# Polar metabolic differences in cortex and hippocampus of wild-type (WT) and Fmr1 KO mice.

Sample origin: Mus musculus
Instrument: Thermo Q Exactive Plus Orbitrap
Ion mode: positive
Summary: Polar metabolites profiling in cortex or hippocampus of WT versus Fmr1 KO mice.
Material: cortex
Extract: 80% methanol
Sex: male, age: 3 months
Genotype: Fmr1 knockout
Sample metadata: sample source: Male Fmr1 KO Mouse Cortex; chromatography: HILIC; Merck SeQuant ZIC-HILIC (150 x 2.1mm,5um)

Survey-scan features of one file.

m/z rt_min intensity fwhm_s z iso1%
145.133 4.33 5.9e4 33 - -
194.084 4.36 4.8e5 126 - -
245.118 4.36 1.0e5 17 - -
428.274 4.36 9.2e4 29 - -
310.176 4.36 7.6e4 20 - -
91.055 4.38 5.5e5 74 - -
219.134 4.38 1.7e5 27 - -
228.104 4.38 7.9e4 24 - -
232.169 4.38 6.9e4 13 - -
112.051 4.41 3.3e5 27 - -
116.107 4.41 2.6e5 27 - -
217.118 4.41 2.2e5 49 - -
136.068 4.41 2.1e5 13 - -
280.162 4.41 1.2e5 12 - -
284.961 4.41 9.5e4 71 - -
365.207 4.41 9.2e4 58 - -
157.097 4.41 7.1e4 20 - -
151.087 4.41 6.9e4 30 - -
171.117 4.41 5.7e4 7 - -
105.954 4.43 3.9e5 12 - -
278.038 4.43 3.0e5 10 - -
163.116 4.43 1.5e5 24 - -
220.103 4.43 1.2e5 22 - -
181.064 4.43 1.1e5 23 - -
196.133 4.43 8.6e4 45 - -
187.107 4.43 6.4e4 9 - -
188.130 4.43 5.0e4 16 - -
220.109 4.45 2.9e5 29 - -
264.081 4.45 1.0e5 19 - -
277.199 4.45 8.9e4 63 - -
298.096 4.45 4.8e4 20 - -
192.159 4.45 4.5e4 19 - -
314.284 4.45 4.2e4 20 - -
126.066 4.48 4.2e5 24 - -
230.138 4.48 2.0e5 35 - -
176.038 4.48 1.4e5 24 - -
300.277 4.48 1.3e5 37 - -
286.958 4.48 8.4e4 66 - -
163.075 4.48 8.4e4 19 - -
133.101 4.48 7.4e4 56 - -
242.113 4.48 6.7e4 19 - -
138.068 4.48 5.3e4 14 - -
297.242 4.48 5.3e4 20 - -
172.112 4.50 4.8e5 6 - -
114.128 4.50 3.0e5 6 - -
141.139 4.50 2.8e5 177 - -
191.085 4.50 1.8e5 20 - -
200.143 4.50 1.4e5 25 - -
198.128 4.50 1.3e5 26 - -
280.036 4.50 9.6e4 12 - -
156.102 4.50 9.3e4 105 - -
193.044 4.50 6.8e4 16 - -
182.190 4.50 6.5e4 23 - -
180.138 4.50 6.1e4 10 - -
134.118 4.50 5.8e4 22 - -
118.123 4.50 5.7e4 10 - -
140.107 4.50 5.7e4 14 - -
127.087 4.50 5.5e4 17 - -
222.112 4.50 5.5e4 23 - -
97.992 4.50 4.5e4 16 - -
416.373 4.53 3.8e5 92 - -
210.196 4.53 3.6e5 167 - -
137.107 4.53 3.6e5 12 - -
94.066 4.53 2.2e5 10 - -
73.077 4.53 1.9e5 9 - -
99.092 4.53 1.6e5 14 - -
85.076 4.53 1.6e5 13 - -
213.138 4.53 1.5e5 17 - -
129.048 4.53 1.4e5 36 - -
124.076 4.53 1.3e5 16 - -
159.075 4.53 1.2e5 10 - -
122.097 4.53 1.2e5 23 - -
101.108 4.53 1.1e5 19 - -
150.077 4.53 1.1e5 19 - -
148.043 4.53 1.0e5 30 - -
169.133 4.53 1.0e5 40 - -
209.107 4.53 9.9e4 27 - -
176.020 4.53 9.2e4 7 - -
220.145 4.53 8.8e4 20 - -
212.084 4.53 8.4e4 10 - -
183.095 4.53 8.4e4 23 - -
311.127 4.53 7.3e4 16 - -
183.149 4.53 6.4e4 35 - -
130.123 4.53 6.2e4 29 - -
339.263 4.53 5.7e4 16 - -
90.055 4.55 5.5e5 36 - -
119.086 4.55 4.6e5 29 - -
103.956 4.55 3.7e5 7 - -
220.107 4.55 3.1e5 39 - -
144.102 4.55 2.2e5 7 - -
168.069 4.55 2.2e5 7 - -
409.271 4.55 1.8e5 10 - -
131.064 4.55 1.8e5 29 - -
221.116 4.55 1.7e5 27 - -
127.123 4.55 9.8e4 17 - -
98.072 4.55 9.7e4 16 - -
167.045 4.55 9.3e4 22 - -
108.081 4.55 8.2e4 23 - -
166.097 4.55 7.7e4 10 - -
118.082 4.55 6.7e4 9 - -
101.116 4.55 6.0e4 32 - -
154.065 4.55 5.7e4 10 - -
186.124 4.55 4.6e4 12 - -
324.091 4.57 2.5e5 26 - -
114.062 4.57 1.5e5 10 - -
271.092 4.57 1.4e5 19 - -
114.055 4.57 1.1e5 16 - -
160.901 4.57 4.9e4 13 - -
183.186 4.60 5.2e5 12 - -
243.185 4.60 4.6e5 20 - -
229.170 4.60 2.4e5 10 - -
133.076 4.60 1.8e5 16 - -
352.182 4.60 1.3e5 16 - -
165.139 4.60 1.2e5 20 - -
213.160 4.60 1.1e5 49 - -
153.139 4.60 1.1e5 22 - -
174.112 4.60 1.0e5 42 - -
218.128 4.60 9.0e4 20 - -
245.164 4.60 6.2e4 13 - -
179.130 4.60 4.6e4 9 - -
242.175 4.60 4.4e4 12 - -
144.065 4.62 4.1e5 17 - -
243.103 4.62 2.5e5 22 - -
114.062 4.62 2.2e5 19 - -
369.149 4.62 1.1e5 27 - -
83.086 4.62 8.1e4 55 - -
152.057 4.62 7.6e4 26 - -
115.095 4.62 5.7e4 20 - -
220.129 4.65 2.9e5 27 - -
246.114 4.65 2.9e5 37 - -
251.069 4.65 1.6e5 38 - -
235.075 4.65 1.1e5 42 - -
220.103 4.65 1.1e5 13 - -
96.045 4.65 9.1e4 66 - -
383.217 4.65 8.7e4 36 - -
176.092 4.65 8.3e4 35 - -
92.058 4.65 7.1e4 36 - -
116.034 4.65 7.1e4 17 - -
251.200 4.65 6.5e4 10 - -
167.093 4.65 5.3e4 9 - -
115.087 4.67 2.9e5 12 - -
143.118 4.67 2.2e5 10 - -
132.089 4.67 1.1e5 157 - -
333.176 4.67 9.2e4 12 - -
146.081 4.67 8.6e4 68 - -
802.566 4.67 7.3e4 12 - -
85.051 4.67 7.2e4 7 - -
286.237 4.67 6.9e4 12 - -
343.295 4.67 4.1e4 9 - -
115.063 4.69 4.7e5 20 - -
227.125 4.69 4.7e5 13 - -
258.074 4.69 3.7e5 27 1 18
136.048 4.69 1.8e5 20 - -
215.139 4.69 1.6e5 40 - -
85.029 4.69 1.4e5 33 - -
72.045 4.69 1.1e5 102 - -
172.080 4.69 7.7e4 20 - -
323.095 4.69 7.0e4 22 - -
118.091 4.69 7.0e4 38 - -
300.779 4.69 6.6e4 10 - -
228.123 4.69 5.9e4 56 - -
124.039 4.69 4.4e4 7 - -
178.132 4.69 4.2e4 9 - -
159.100 4.72 3.3e5 6 - -
103.956 4.72 2.5e5 9 - -
128.107 4.72 1.0e5 105 - -
159.065 4.72 9.1e4 27 - -
373.321 4.72 8.8e4 10 - -
142.123 4.72 7.5e4 66 - -
86.072 4.72 6.2e4 9 - -
275.075 4.72 6.1e4 19 - -
137.071 4.72 5.5e4 22 - -
219.136 4.72 5.1e4 9 - -
325.154 4.74 1.5e5 13 - -
279.101 4.74 9.2e4 58 - -
114.062 4.77 2.5e5 16 - -
324.216 4.77 7.0e4 39 - -
100.040 4.77 6.2e4 19 - -
171.109 4.77 5.8e4 22 - -
228.128 4.77 4.4e4 10 - -
119.086 4.79 5.7e5 19 1 12
114.072 4.79 2.3e5 14 - -
226.082 4.79 1.7e5 16 - -
313.175 4.79 8.6e4 60 - -
116.073 4.79 4.0e4 17 - -
96.081 4.81 4.0e5 261 - -
166.080 4.81 1.7e5 16 - -
227.139 4.81 1.6e5 52 - -
273.051 4.81 8.7e4 27 - -
186.076 4.81 8.5e4 37 - -
167.076 4.81 6.9e4 20 - -
86.006 4.81 6.5e4 56 - -
136.087 4.81 5.9e4 16 - -
170.118 4.81 5.7e4 14 - -
180.102 4.81 3.9e4 23 - -
138.055 4.84 2.8e5 20 - -
210.050 4.84 2.2e5 27 - -
454.119 4.84 1.7e5 19 - -
178.053 4.84 1.4e5 36 - -
213.094 4.84 1.3e5 43 - -
